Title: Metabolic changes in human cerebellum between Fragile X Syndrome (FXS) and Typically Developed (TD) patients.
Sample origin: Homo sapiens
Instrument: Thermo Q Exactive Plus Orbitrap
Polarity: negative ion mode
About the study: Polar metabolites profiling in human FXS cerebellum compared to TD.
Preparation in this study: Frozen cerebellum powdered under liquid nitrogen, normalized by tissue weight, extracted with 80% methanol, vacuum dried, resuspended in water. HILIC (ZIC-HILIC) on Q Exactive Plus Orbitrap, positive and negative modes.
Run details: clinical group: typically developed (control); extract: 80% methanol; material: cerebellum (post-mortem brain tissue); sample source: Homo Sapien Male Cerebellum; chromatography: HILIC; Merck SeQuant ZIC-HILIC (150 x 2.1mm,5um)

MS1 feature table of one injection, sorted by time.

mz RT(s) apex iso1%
174.066 916 3.0e4 -
133.059 916 2.9e4 -
174.078 916 2.8e4 -
165.077 916 2.7e4 -
176.046 916 2.7e4 -
164.082 916 2.6e4 -
116.034 916 2.5e4 -
220.887 916 2.5e4 -
149.054 916 2.4e4 -
144.066 916 2.3e4 -
98.023 917 1.8e5 -
131.035 917 1.5e5 -
101.060 917 1.5e5 -
92.024 917 1.3e5 -
121.051 917 1.2e5 -
108.019 917 9.7e4 -
125.035 917 9.2e4 -
110.035 917 8.2e4 -
190.073 917 5.3e4 -
111.055 917 5.2e4 -
216.089 917 4.7e4 -
214.073 917 4.4e4 -
116.024 917 3.8e4 -
158.046 917 3.6e4 -
138.030 917 3.6e4 -
120.019 917 3.6e4 -
200.093 917 3.2e4 -
161.082 917 3.0e4 -
110.043 917 2.9e4 -
213.089 917 2.8e4 -
108.055 917 2.8e4 -
127.050 919 4.0e4 -
172.142 919 3.4e4 -
215.906 919 2.7e4 -
218.864 919 2.3e4 -
92.928 922 1.9e5 -
139.050 922 5.9e4 -
136.051 923 2.2e5 -
122.035 923 2.0e5 -
91.029 923 1.8e5 -
134.035 923 1.6e5 -
131.035 923 1.5e5 -
157.051 923 1.3e5 -
159.067 923 1.2e5 -
107.024 923 1.2e5 -
175.062 923 1.2e5 -
186.078 923 9.3e4 -
147.067 923 8.9e4 -
189.077 923 8.9e4 -
149.046 923 8.8e4 -
137.035 923 8.6e4 -
187.062 923 7.9e4 -
160.051 923 6.9e4 -
93.008 923 6.4e4 -
202.073 923 6.2e4 -
172.062 923 6.2e4 -
198.078 923 6.1e4 -
138.066 923 5.9e4 -
146.035 923 5.5e4 -
201.078 923 5.4e4 -
119.024 923 5.2e4 -
184.062 923 4.4e4 -
123.019 923 4.3e4 -
214.073 923 4.0e4 -
179.057 923 3.6e4 -
133.040 923 3.5e4 -
96.055 923 3.1e4 -
118.950 923 2.9e4 -
151.062 923 2.7e4 -
153.030 923 2.6e4 -
103.998 923 2.4e4 -
146.071 925 4.1e4 -
178.061 925 3.7e4 -
135.055 925 3.0e4 -
203.093 925 3.0e4 -
203.057 925 2.3e4 -
135.894 926 2.8e4 -
141.055 926 2.6e4 -
143.070 929 1.5e5 -
90.026 932 2.8e4 -
116.932 932 2.7e4 -
201.113 932 2.5e4 -
140.965 933 2.3e4 -
91.029 936 1.6e5 -
172.970 936 3.0e4 -
180.077 936 2.4e4 -
99.007 936 2.4e4 -
157.129 936 2.2e4 -
131.035 938 1.5e5 -
226.073 938 3.0e4 -
137.046 938 2.6e4 -
129.055 939 1.9e5 -
201.906 939 3.3e4 -
166.858 939 2.8e4 -
201.113 939 2.3e4 -
115.039 942 2.2e5 -
133.059 942 2.8e4 -
137.023 942 2.3e4 -
101.060 944 1.8e5 -
152.923 944 2.9e4 -
183.067 944 2.5e4 -
116.931 944 2.5e4 -
174.078 944 2.3e4 -
230.105 945 3.1e4 -
212.094 945 2.6e4 -
149.035 945 2.4e4 -
177.041 945 2.4e4 -
185.046 945 2.3e4 -
136.039 945 2.3e4 -
100.984 947 2.1e5 -
98.023 947 1.7e5 -
91.029 947 1.6e5 -
130.040 947 1.2e5 -
150.066 947 1.1e5 -
184.062 947 4.6e4 -
135.030 947 4.4e4 -
188.057 947 4.3e4 -
214.073 947 4.2e4 -
205.073 947 4.0e4 -
158.046 947 3.7e4 -
196.062 947 2.7e4 -
99.044 947 2.6e4 -
180.957 947 2.3e4 -
131.035 948 1.9e5 -
143.070 948 1.5e5 -
162.066 948 9.3e4 -
164.046 948 7.2e4 -
173.046 948 6.4e4 -
133.040 948 6.3e4 -
172.062 948 6.3e4 -
93.008 948 6.2e4 -
178.061 948 5.6e4 -
139.050 948 5.3e4 -
116.024 948 5.1e4 -
191.057 948 4.3e4 -
228.089 948 4.1e4 -
179.057 948 3.9e4 -
174.066 948 3.9e4 -
161.082 948 3.5e4 -
120.019 948 3.4e4 -
203.057 948 3.3e4 -
182.854 948 2.9e4 -
110.043 948 2.9e4 -
158.035 948 2.9e4 -
217.073 948 2.8e4 -
229.084 948 2.8e4 -
135.019 948 2.8e4 -
162.078 948 2.6e4 -
159.030 948 2.6e4 -
242.105 948 2.4e4 -
199.073 948 2.4e4 -
137.939 948 2.3e4 -
160.051 949 8.6e4 -
110.035 949 8.6e4 -
201.078 949 5.5e4 -
146.035 949 5.3e4 -
138.030 949 4.7e4 -
94.003 949 4.0e4 -
151.050 949 3.9e4 -
193.072 949 3.7e4 -
200.057 949 3.5e4 -
151.062 949 3.3e4 -
108.056 949 3.2e4 -
194.876 949 3.1e4 -
132.019 949 3.1e4 -
191.093 949 3.0e4 -
135.067 949 2.8e4 -
203.093 949 2.7e4 -
213.089 949 2.7e4 -
220.084 949 2.3e4 -
162.959 951 7.8e4 -
108.044 951 2.9e4 -
142.050 952 2.4e4 -
116.931 954 3.1e4 -
138.019 954 2.6e4 -
157.129 954 2.3e4 -
200.173 954 2.3e4 -
138.030 955 3.4e4 -
150.066 957 1.3e5 -
204.089 957 4.1e4 -
164.082 957 3.3e4 -
108.055 957 2.6e4 -
237.089 957 2.3e4 -
116.923 958 2.8e4 -
91.029 961 1.4e5 -
131.035 961 1.3e5 -
193.072 961 3.8e4 -
176.046 961 2.7e4 -
135.030 961 2.6e4 -
133.059 961 2.4e4 -
122.032 961 2.3e4 -
191.057 962 4.3e4 -
123.019 962 3.6e4 -
200.093 962 3.1e4 -
174.066 962 3.1e4 -
174.078 962 2.9e4 -
213.089 962 2.7e4 -
107.049 962 2.6e4 -
177.041 962 2.6e4 -
111.008 964 2.2e4 -
116.932 967 3.1e4 -
141.055 967 2.6e4 -
172.970 967 2.5e4 -
150.030 968 4.1e4 -
120.019 968 3.6e4 -
165.077 968 2.6e4 -
127.014 968 2.6e4 -
99.044 970 2.7e4 -
182.854 970 2.6e4 -
183.102 970 2.5e4 -
116.923 973 3.0e4 -
188.057 974 4.1e4 -
200.173 974 2.3e4 -
154.061 977 3.2e4 -
176.046 977 2.9e4 -
155.045 977 2.8e4 -
137.054 977 2.6e4 -
136.039 977 2.4e4 -
193.072 978 4.6e4 -
135.055 978 4.2e4 -
204.089 978 2.8e4 -
180.077 978 2.4e4 -
141.055 978 2.3e4 -
91.029 980 2.2e5 -
107.024 980 1.8e5 -
131.035 980 1.6e5 -
150.066 980 1.3e5 -
122.966 980 1.2e5 -
138.066 980 7.4e4 -
140.046 980 6.3e4 -
93.008 980 6.1e4 -
94.003 980 6.0e4 -
184.062 980 5.2e4 -
191.057 980 4.9e4 -
214.073 980 4.7e4 -
178.061 980 4.6e4 -
151.061 980 4.6e4 -
190.073 980 4.6e4 -
137.046 980 4.5e4 -
138.030 980 4.4e4 -
134.071 980 4.4e4 -
160.062 980 4.0e4 -
120.019 980 3.9e4 -
203.093 980 3.8e4 -
218.068 980 3.6e4 -
153.030 980 3.4e4 -
108.055 980 3.4e4 -
191.093 980 3.4e4 -
135.067 980 3.3e4 -
168.041 980 3.3e4 -
98.035 980 3.3e4 -
203.057 980 3.1e4 -
183.067 980 3.1e4 -
165.077 980 2.7e4 -
108.038 980 2.6e4 -
107.037 980 2.6e4 -
124.039 980 2.5e4 -
207.088 980 2.3e4 -
217.073 980 2.3e4 -
116.930 981 8.2e4 -
216.853 981 2.3e4 -
158.046 984 3.7e4 -
174.078 984 3.2e4 -
146.035 986 6.0e4 -
201.078 986 5.7e4 -
205.073 986 4.8e4 -
210.078 986 4.3e4 -
200.093 986 3.5e4 -
196.062 986 3.2e4 -
135.019 986 2.9e4 -
96.968 987 1.5e5 -
